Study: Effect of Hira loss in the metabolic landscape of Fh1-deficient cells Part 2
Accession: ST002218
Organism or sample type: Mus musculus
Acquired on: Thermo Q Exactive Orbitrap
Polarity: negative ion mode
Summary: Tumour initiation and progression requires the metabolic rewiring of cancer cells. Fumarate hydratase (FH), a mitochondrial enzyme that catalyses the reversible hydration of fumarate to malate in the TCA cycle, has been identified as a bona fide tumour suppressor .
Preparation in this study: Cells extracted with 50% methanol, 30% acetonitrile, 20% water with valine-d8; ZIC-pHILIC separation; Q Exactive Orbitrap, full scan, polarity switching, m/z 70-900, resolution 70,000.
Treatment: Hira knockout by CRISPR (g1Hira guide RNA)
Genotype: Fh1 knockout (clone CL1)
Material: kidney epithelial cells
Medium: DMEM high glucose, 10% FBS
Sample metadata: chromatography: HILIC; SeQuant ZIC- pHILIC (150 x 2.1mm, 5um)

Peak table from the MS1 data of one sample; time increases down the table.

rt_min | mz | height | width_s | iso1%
18.18 | 726.678 | 1.0e5 | 11 | -
18.18 | 704.632 | 9.4e4 | 5 | -
18.20 | 374.774 | 1.0e6 | 8 | -
18.20 | 458.756 | 9.4e5 | 9 | -
18.20 | 496.712 | 7.6e5 | 10 | -
18.20 | 177.931 | 7.6e5 | 11 | -
18.20 | 294.826 | 6.3e5 | 8 | -
18.20 | 520.756 | 5.8e5 | 9 | -
18.20 | 580.695 | 5.5e5 | 10 | -
18.20 | 238.898 | 5.4e5 | 11 | -
18.20 | 398.818 | 5.4e5 | 10 | -
18.20 | 382.844 | 4.9e5 | 10 | -
18.20 | 74.968 | 4.0e5 | 14 | -
18.20 | 416.765 | 3.9e5 | 8 | -
18.20 | 444.780 | 3.8e5 | 9 | -
18.20 | 285.854 | 3.7e5 | 11 | -
18.20 | 100.965 | 3.6e5 | 15 | -
18.20 | 460.755 | 3.5e5 | 9 | -
18.20 | 240.858 | 3.0e5 | 8 | -
18.20 | 582.693 | 2.9e5 | 9 | -
18.20 | 558.713 | 2.8e5 | 9 | -
18.20 | 196.926 | 2.7e5 | 10 | -
18.20 | 618.651 | 2.5e5 | 9 | -
18.20 | 218.914 | 2.4e5 | 10 | -
18.20 | 182.910 | 2.4e5 | 10 | -
18.20 | 596.669 | 2.3e5 | 9 | -
18.20 | 620.713 | 2.3e5 | 8 | -
18.20 | 522.755 | 2.2e5 | 8 | -
18.20 | 262.904 | 2.2e5 | 11 | -
18.20 | 536.705 | 2.1e5 | 9 | -
18.20 | 280.850 | 1.9e5 | 9 | -
18.20 | 242.895 | 1.8e5 | 11 | -
18.20 | 123.981 | 1.7e5 | 11 | -
18.20 | 522.729 | 1.6e5 | 11 | -
18.20 | 98.948 | 1.5e5 | 9 | -
18.20 | 305.873 | 1.5e5 | 11 | -
18.20 | 174.918 | 1.4e5 | 9 | -
18.20 | 642.669 | 1.4e5 | 8 | -
18.20 | 704.696 | 1.3e5 | 5 | -
18.20 | 644.694 | 1.2e5 | 6 | -
18.20 | 538.702 | 1.2e5 | 5 | -
18.20 | 256.864 | 1.1e5 | 11 | -
18.20 | 137.996 | 1.1e5 | 13 | -
18.20 | 846.554 | 1.1e5 | 6 | -
18.20 | 219.184 | 9.9e4 | 364 | -
18.22 | 414.766 | 1.1e6 | 9 | -
18.22 | 141.974 | 1.0e6 | 15 | -
18.22 | 436.774 | 1.0e6 | 8 | -
18.22 | 119.002 | 7.9e5 | 14 | -
18.22 | 254.872 | 6.5e5 | 11 | -
18.22 | 156.913 | 6.2e5 | 10 | -
18.22 | 300.860 | 4.1e5 | 10 | -
18.22 | 438.772 | 4.0e5 | 8 | -
18.22 | 376.772 | 3.5e5 | 8 | -
18.22 | 498.710 | 3.3e5 | 10 | -
18.22 | 536.730 | 2.8e5 | 8 | -
18.22 | 172.926 | 2.7e5 | 10 | -
18.22 | 210.882 | 2.6e5 | 9 | -
18.22 | 474.730 | 2.5e5 | 9 | -
18.22 | 183.965 | 2.3e5 | 13 | -
18.22 | 702.633 | 2.1e5 | 8 | -
18.22 | 430.740 | 1.9e5 | 9 | -
18.22 | 376.810 | 1.7e5 | 10 | -
18.22 | 301.828 | 1.7e5 | 6 | -
18.22 | 318.864 | 1.7e5 | 10 | -
18.22 | 144.954 | 1.6e5 | 14 | -
18.22 | 360.863 | 1.6e5 | 8 | -
18.22 | 256.870 | 1.5e5 | 9 | -
18.22 | 560.710 | 1.5e5 | 6 | -
18.22 | 598.667 | 1.4e5 | 6 | -
18.22 | 158.970 | 1.3e5 | 11 | -
18.22 | 134.926 | 1.3e5 | 13 | -
18.22 | 340.814 | 1.3e5 | 8 | -
18.22 | 179.930 | 1.3e5 | 9 | -
18.22 | 362.796 | 1.3e5 | 6 | -
18.22 | 498.775 | 1.2e5 | 6 | -
18.22 | 622.711 | 1.1e5 | 6 | -
18.22 | 384.843 | 1.1e5 | 6 | -
18.22 | 476.728 | 1.1e5 | 5 | -
18.22 | 718.607 | 1.0e5 | 5 | -
18.22 | 402.788 | 9.7e4 | 9 | -
18.22 | 740.589 | 9.4e4 | 6 | -
18.22 | 124.122 | 9.1e4 | 371 | -
18.24 | 116.956 | 2.2e5 | 13 | -
18.24 | 658.670 | 2.0e5 | 8 | -
18.24 | 203.908 | 1.3e5 | 11 | -
18.24 | 512.686 | 1.3e5 | 6 | -
18.24 | 139.981 | 1.0e5 | 11 | -
18.24 | 341.821 | 9.7e4 | 9 | -
18.24 | 116.973 | 9.5e4 | 14 | -
18.24 | 199.134 | 9.3e4 | 361 | -
18.26 | 130.051 | 1.6e5 | 362 | -
18.26 | 92.026 | 1.1e5 | 358 | -
18.26 | 190.892 | 9.3e4 | 9 | -
18.26 | 172.917 | 9.3e4 | 11 | -
18.28 | 106.041 | 1.7e5 | 5 | -
18.32 | 102.064 | 4.4e5 | 34 | -
18.32 | 142.051 | 1.0e5 | 51 | -
18.41 | 138.020 | 7.6e5 | 14 | -
18.45 | 87.045 | 1.2e6 | 95 | -
18.47 | 138.020 | 7.4e5 | 15 | -
18.49 | 432.816 | 4.9e5 | 22 | -
18.49 | 532.773 | 1.4e5 | 19 | -
18.51 | 554.755 | 1.7e5 | 18 | -
18.51 | 306.077 | 1.2e5 | 170 | -
18.53 | 94.993 | 5.1e5 | 20 | -
18.53 | 85.030 | 4.2e5 | 46 | -
18.56 | 424.830 | 9.3e4 | 18 | -
18.58 | 94.981 | 8.7e5 | 44 | -
18.60 | 102.064 | 4.0e5 | 8 | -
18.60 | 472.809 | 1.6e5 | 24 | -
18.60 | 516.799 | 1.0e5 | 20 | -
18.62 | 89.025 | 8.8e5 | 24 | -
18.64 | 538.781 | 1.5e5 | 24 | -
18.66 | 94.993 | 6.1e5 | 8 | -
18.73 | 106.041 | 3.2e5 | 5 | -
18.73 | 346.854 | 1.2e5 | 39 | -
18.73 | 452.820 | 9.1e4 | 35 | -
18.75 | 94.981 | 8.6e5 | 63 | -
18.77 | 240.890 | 1.3e5 | 57 | -
18.81 | 280.882 | 1.2e5 | 50 | -
18.86 | 386.847 | 1.0e5 | 39 | -
18.94 | 182.931 | 1.2e6 | 5 | -
18.94 | 350.870 | 1.2e6 | 5 | -
18.94 | 116.929 | 1.2e6 | 5 | -
18.94 | 80.012 | 1.0e6 | 5 | -
18.94 | 178.934 | 9.6e5 | 5 | -
18.94 | 206.950 | 9.4e5 | 5 | -
18.94 | 140.978 | 8.5e5 | 5 | -
18.94 | 268.925 | 7.7e5 | 5 | -
18.94 | 138.942 | 7.1e5 | 5 | -
18.94 | 272.922 | 6.1e5 | 5 | -
18.94 | 456.835 | 4.4e5 | 5 | -
18.94 | 440.861 | 4.2e5 | 5 | -
18.94 | 312.915 | 4.1e5 | 5 | -
18.94 | 200.942 | 3.9e5 | 5 | -
18.94 | 522.807 | 3.7e5 | 5 | -
18.94 | 288.896 | 3.1e5 | 5 | -
18.94 | 506.832 | 3.0e5 | 6 | -
18.94 | 96.988 | 2.8e5 | 9 | -
18.94 | 72.970 | 2.7e5 | 5 | -
18.94 | 124.002 | 2.5e5 | 5 | -
18.94 | 628.771 | 2.5e5 | 5 | -
18.94 | 105.936 | 2.4e5 | 5 | -
18.94 | 103.999 | 2.3e5 | 5 | -
18.94 | 355.873 | 2.1e5 | 6 | -
18.94 | 206.911 | 2.0e5 | 5 | -
18.94 | 171.960 | 1.9e5 | 8 | -
18.94 | 194.906 | 1.8e5 | 50 | -
18.94 | 408.855 | 1.7e5 | 6 | -
18.94 | 562.799 | 1.7e5 | 5 | -
18.94 | 538.780 | 1.6e5 | 5 | -
18.94 | 246.904 | 1.5e5 | 5 | -
18.94 | 117.929 | 1.4e5 | 6 | -
18.94 | 156.952 | 1.0e5 | 7 | -
18.94 | 84.991 | 9.4e4 | 15 | -
18.96 | 264.908 | 1.6e5 | 86 | -
18.96 | 146.966 | 1.0e5 | 63 | -
19.03 | 89.025 | 9.0e5 | 26 | -
19.03 | 115.040 | 4.0e5 | 86 | -
19.03 | 101.024 | 3.3e5 | 12 | -
19.05 | 334.897 | 1.1e6 | 5 | -
19.05 | 294.904 | 1.1e6 | 5 | -
19.05 | 184.968 | 9.9e5 | 5 | -
19.05 | 400.868 | 9.5e5 | 5 | -
19.05 | 138.020 | 7.5e5 | 21 | -
19.05 | 80.012 | 4.8e5 | 5 | -
19.05 | 84.009 | 4.3e5 | 21 | -
19.05 | 268.925 | 4.3e5 | 5 | -
19.05 | 140.978 | 3.5e5 | 5 | -
19.05 | 206.950 | 3.3e5 | 5 | -
19.05 | 440.861 | 2.7e5 | 5 | -
19.05 | 506.833 | 1.8e5 | 5 | -
19.05 | 171.960 | 1.2e5 | 6 | -
19.07 | 73.030 | 5.7e5 | 50 | -
19.09 | 102.056 | 2.9e5 | 148 | -
19.11 | 370.873 | 1.0e5 | 50 | -
19.13 | 330.881 | 1.1e5 | 67 | -
19.16 | 101.024 | 3.4e5 | 12 | -
19.18 | 138.020 | 7.4e5 | 15 | -
19.26 | 224.916 | 2.7e5 | 101 | -
19.26 | 78.959 | 1.0e5 | 73 | -
19.28 | 89.025 | 9.1e5 | 28 | -
19.31 | 266.929 | 1.3e5 | 151 | -
19.33 | 338.989 | 9.7e4 | 145 | -
19.37 | 73.030 | 5.7e5 | 24 | -
19.39 | 143.916 | 5.3e5 | 9 | -
19.39 | 99.926 | 1.9e5 | 9 | -
19.41 | 158.944 | 2.1e5 | 214 | -
19.41 | 246.930 | 1.1e5 | 113 | -
19.48 | 84.009 | 4.0e5 | 14 | -
19.50 | 121.030 | 1.0e6 | 100 | -
19.52 | 138.020 | 7.6e5 | 44 | -
19.52 | 106.041 | 2.4e5 | 8 | -
19.52 | 83.025 | 1.9e5 | 5 | -
19.52 | 122.036 | 9.7e4 | 8 | -
19.56 | 78.959 | 9.3e4 | 17 | -
19.61 | 127.015 | 2.4e5 | 97 | -
19.65 | 84.009 | 4.1e5 | 9 | -
19.71 | 85.030 | 3.9e5 | 37 | 7
19.71 | 146.013 | 1.0e5 | 308 | -
19.73 | 94.981 | 6.9e5 | 36 | -
19.76 | 89.025 | 9.2e5 | 28 | -
19.76 | 115.040 | 4.2e5 | 14 | -
19.78 | 180.958 | 1.2e5 | 146 | -
19.78 | 140.966 | 1.1e5 | 120 | -
19.86 | 115.040 | 4.1e5 | 5 | -
19.86 | 84.009 | 3.7e5 | 6 | -
19.86 | 94.030 | 9.2e4 | 364 | -
19.88 | 87.045 | 1.2e6 | 101 | -
19.95 | 156.943 | 1.6e5 | 172 | -
19.97 | 200.958 | 1.5e5 | 173 | -
19.99 | 73.030 | 5.6e5 | 29 | -
19.99 | 84.009 | 3.8e5 | 10 | -
20.01 | 118.952 | 1.0e5 | 201 | -
20.01 | 222.915 | 9.7e4 | 151 | -
20.03 | 85.030 | 3.9e5 | 17 | -
20.10 | 115.040 | 3.9e5 | 18 | -
20.14 | 101.024 | 3.6e5 | 12 | -
20.20 | 138.020 | 8.1e5 | 10 | -
20.20 | 98.025 | 7.7e5 | 144 | -
20.22 | 85.030 | 4.0e5 | 22 | -
20.22 | 84.009 | 3.8e5 | 9 | -
20.25 | 115.040 | 4.1e5 | 14 | -
20.25 | 124.040 | 1.1e5 | 286 | -
20.27 | 109.041 | 2.6e5 | 90 | -
20.27 | 83.025 | 1.4e5 | 13 | -
20.31 | 89.025 | 9.2e5 | 5 | -
20.31 | 148.041 | 8.4e5 | 9 | -
20.33 | 74.994 | 9.5e4 | 159 | -
20.35 | 101.024 | 3.6e5 | 12 | 6
20.35 | 95.025 | 1.1e5 | 327 | -
20.37 | 138.020 | 7.3e5 | 19 | -
20.37 | 165.019 | 2.2e5 | 350 | -
20.37 | 114.020 | 2.1e5 | 161 | -
20.37 | 137.036 | 1.1e5 | 306 | -
20.39 | 89.025 | 9.4e5 | 10 | -
20.39 | 143.916 | 4.3e5 | 5 | -
20.39 | 84.009 | 3.7e5 | 15 | -
20.39 | 99.926 | 2.5e5 | 5 | -
20.39 | 334.897 | 1.5e5 | 5 | -
20.39 | 244.906 | 1.1e5 | 8 | -
20.39 | 400.868 | 1.0e5 | 12 | -
20.39 | 310.878 | 1.0e5 | 6 | -
20.46 | 121.030 | 1.1e6 | 83 | -
20.48 | 118.051 | 2.4e5 | 267 | -
20.50 | 101.024 | 3.8e5 | 8 | -
20.52 | 98.025 | 7.5e5 | 83 | -
20.52 | 91.040 | 2.9e5 | 23 | -
20.52 | 78.959 | 9.3e4 | 18 | -
20.54 | 85.030 | 3.9e5 | 19 | 5
20.56 | 94.993 | 1.2e6 | 167 | -
20.56 | 134.986 | 1.0e5 | 143 | -
20.59 | 120.972 | 2.2e5 | 190 | -
20.59 | 156.949 | 1.0e5 | 107 | -
20.61 | 191.020 | 3.1e5 | 72 | -
20.61 | 102.056 | 2.9e5 | 24 | -
20.63 | 84.009 | 3.7e5 | 18 | -
20.63 | 172.970 | 1.1e5 | 133 | -
20.65 | 138.020 | 7.0e5 | 9 | -
20.71 | 114.952 | 1.1e5 | 104 | -
20.78 | 101.024 | 3.6e5 | 21 | -
20.80 | 115.040 | 4.2e5 | 22 | -
20.91 | 115.040 | 4.0e5 | 10 | -
20.91 | 122.025 | 1.4e5 | 362 | -
20.93 | 138.020 | 7.5e5 | 20 | -
20.93 | 84.009 | 3.6e5 | 9 | -
21.03 | 101.024 | 3.8e5 | 19 | -
21.06 | 143.916 | 4.1e5 | 5 | -
21.06 | 115.040 | 3.8e5 | 6 | -
21.06 | 102.056 | 2.5e5 | 24 | -
21.06 | 99.926 | 1.7e5 | 5 | -
21.08 | 89.025 | 8.8e5 | 14 | -
21.08 | 94.981 | 7.2e5 | 54 | -
21.14 | 106.041 | 2.4e5 | 5 | -
21.14 | 82.030 | 1.2e5 | 321 | -
21.14 | 194.952 | 1.0e5 | 165 | -
21.16 | 235.122 | 1.7e5 | 28 | 19
21.18 | 134.061 | 2.4e5 | 202 | -
21.20 | 89.025 | 8.8e5 | 17 | -
21.20 | 138.020 | 7.4e5 | 14 | -
21.20 | 94.981 | 6.8e5 | 17 | -
21.23 | 73.030 | 5.4e5 | 72 | -
21.25 | 115.040 | 4.3e5 | 19 | -
21.27 | 148.040 | 9.5e5 | 84 | -
21.42 | 78.919 | 2.1e5 | 197 | -
21.50 | 106.041 | 1.5e5 | 8 | -
21.54 | 138.020 | 8.3e5 | 22 | -
21.54 | 73.030 | 5.8e5 | 27 | -
21.59 | 102.056 | 2.6e5 | 45 | -
21.59 | 149.044 | 9.3e4 | 322 | -
21.63 | 138.020 | 7.4e5 | 8 | -
21.63 | 115.040 | 4.2e5 | 10 | -
21.65 | 117.019 | 5.2e5 | 31 | -
21.65 | 140.919 | 1.5e5 | 116 | -
21.72 | 148.041 | 8.5e5 | 8 | -
21.72 | 101.025 | 3.6e5 | 22 | -
21.74 | 73.030 | 5.9e5 | 22 | -
21.74 | 248.973 | 2.0e5 | 36 | -
21.76 | 94.981 | 7.8e5 | 22 | -
21.76 | 142.917 | 1.5e5 | 132 | -
21.76 | 142.051 | 9.5e4 | 187 | -
21.84 | 117.019 | 5.0e5 | 20 | -
21.89 | 115.040 | 3.8e5 | 9 | -
21.89 | 129.056 | 3.3e5 | 14 | -
21.99 | 89.025 | 7.7e5 | 11 | -
21.99 | 94.981 | 7.4e5 | 23 | -
21.99 | 115.040 | 4.1e5 | 8 | -
22.03 | 138.020 | 8.3e5 | 19 | -
22.06 | 121.030 | 1.0e6 | 41 | -
22.08 | 129.056 | 3.5e5 | 22 | -
22.12 | 145.051 | 1.3e5 | 362 | -
22.14 | 101.025 | 2.9e5 | 10 | -
22.14 | 102.056 | 2.7e5 | 60 | -
22.16 | 96.009 | 3.1e5 | 20 | -
22.23 | 166.051 | 1.0e5 | 278 | -
22.25 | 89.025 | 7.3e5 | 8 | -
22.25 | 117.019 | 5.1e5 | 14 | -
22.27 | 116.929 | 4.6e5 | 9 | -
22.27 | 194.906 | 9.6e4 | 34 | -
22.29 | 128.035 | 9.8e5 | 60 | -
22.31 | 101.024 | 3.0e5 | 10 | -
22.44 | 117.019 | 5.2e5 | 20 | -
22.46 | 129.056 | 3.1e5 | 17 | -
22.48 | 94.981 | 7.7e5 | 25 | -
22.50 | 115.040 | 3.7e5 | 6 | -
22.59 | 121.030 | 1.0e6 | 27 | -
22.59 | 429.184 | 1.7e5 | 47 | 34
22.61 | 73.030 | 6.2e5 | 37 | -
22.61 | 115.040 | 4.1e5 | 11 | -
22.69 | 101.024 | 3.1e5 | 10 | -
22.76 | 115.040 | 4.0e5 | 8 | -
22.76 | 129.056 | 3.5e5 | 68 | -
22.78 | 84.009 | 5.0e5 | 130 | -
22.80 | 117.019 | 5.2e5 | 14 | -
22.82 | 94.981 | 7.6e5 | 20 | -
22.84 | 138.020 | 8.5e5 | 64 | -
22.86 | 98.025 | 7.0e5 | 28 | -
22.89 | 115.040 | 3.9e5 | 5 | -
22.89 | 142.051 | 9.5e4 | 70 | -
22.91 | 148.041 | 7.2e5 | 9 | -
22.95 | 121.030 | 9.9e5 | 10 | -
22.95 | 117.019 | 5.4e5 | 33 | -
22.97 | 101.025 | 2.9e5 | 31 | -
23.01 | 94.981 | 7.5e5 | 13 | -
23.06 | 121.030 | 1.0e6 | 12 | -
23.06 | 115.040 | 4.0e5 | 14 | -
23.08 | 96.009 | 3.0e5 | 12 | -
23.16 | 96.009 | 3.1e5 | 20 | -
23.18 | 102.056 | 2.7e5 | 54 | -
23.20 | 118.051 | 2.4e5 | 97 | -
23.33 | 94.981 | 7.8e5 | 17 | -
23.44 | 121.030 | 1.1e6 | 29 | -
23.44 | 98.025 | 7.0e5 | 24 | -
23.48 | 94.981 | 8.3e5 | 22 | -
23.53 | 334.897 | 1.0e5 | 171 | -
23.61 | 98.025 | 7.6e5 | 24 | -
23.63 | 89.025 | 7.1e5 | 6 | -
23.74 | 89.025 | 6.6e5 | 9 | -
23.74 | 117.019 | 4.9e5 | 31 | 6
23.74 | 80.965 | 2.9e5 | 184 | -
23.76 | 96.970 | 6.9e5 | 19 | -
23.76 | 73.030 | 6.7e5 | 73 | -
23.76 | 96.009 | 3.2e5 | 26 | -
23.84 | 94.981 | 8.1e5 | 22 | -
23.84 | 122.033 | 1.0e5 | 361 | -
23.91 | 121.030 | 1.0e6 | 23 | -
23.93 | 89.025 | 6.6e5 | 15 | -
23.95 | 98.025 | 7.1e5 | 5 | -
23.95 | 106.041 | 1.2e5 | 5 | -
23.95 | 83.025 | 1.1e5 | 6 | -
23.97 | 73.030 | 6.6e5 | 18 | -
24.04 | 89.025 | 6.1e5 | 4 | -
24.08 | 98.025 | 7.1e5 | 13 | -
24.10 | 89.025 | 6.2e5 | 6 | -
24.12 | 106.041 | 1.1e5 | 12 | -
24.14 | 115.040 | 3.9e5 | 12 | -
24.16 | 121.030 | 1.0e6 | 9 | -
24.16 | 96.009 | 3.0e5 | 9 | -
24.18 | 89.025 | 6.8e5 | 8 | -
24.31 | 89.025 | 6.3e5 | 6 | -
24.36 | 98.025 | 7.0e5 | 19 | -
24.36 | 112.052 | 4.1e5 | 31 | -
24.38 | 115.040 | 3.8e5 | 10 | -
24.42 | 121.030 | 1.0e6 | 22 | -
24.42 | 94.981 | 8.4e5 | 19 | -
24.42 | 89.025 | 6.1e5 | 13 | -
24.42 | 96.970 | 5.9e5 | 14 | -
24.42 | 103.999 | 2.9e5 | 25 | -
24.46 | 73.030 | 5.9e5 | 22 | -
24.46 | 106.041 | 1.2e5 | 6 | -
24.48 | 115.040 | 3.9e5 | 6 | -
24.48 | 102.056 | 2.5e5 | 28 | -
24.59 | 98.025 | 6.8e5 | 28 | -
24.59 | 96.970 | 5.8e5 | 8 | -
24.70 | 89.025 | 6.6e5 | 10 | -
24.74 | 118.051 | 2.4e5 | 32 | -
24.84 | 89.025 | 6.0e5 | 9 | -
24.84 | 115.040 | 3.7e5 | 5 | -
24.87 | 112.052 | 3.8e5 | 15 | -
24.97 | 118.051 | 2.1e5 | 10 | -
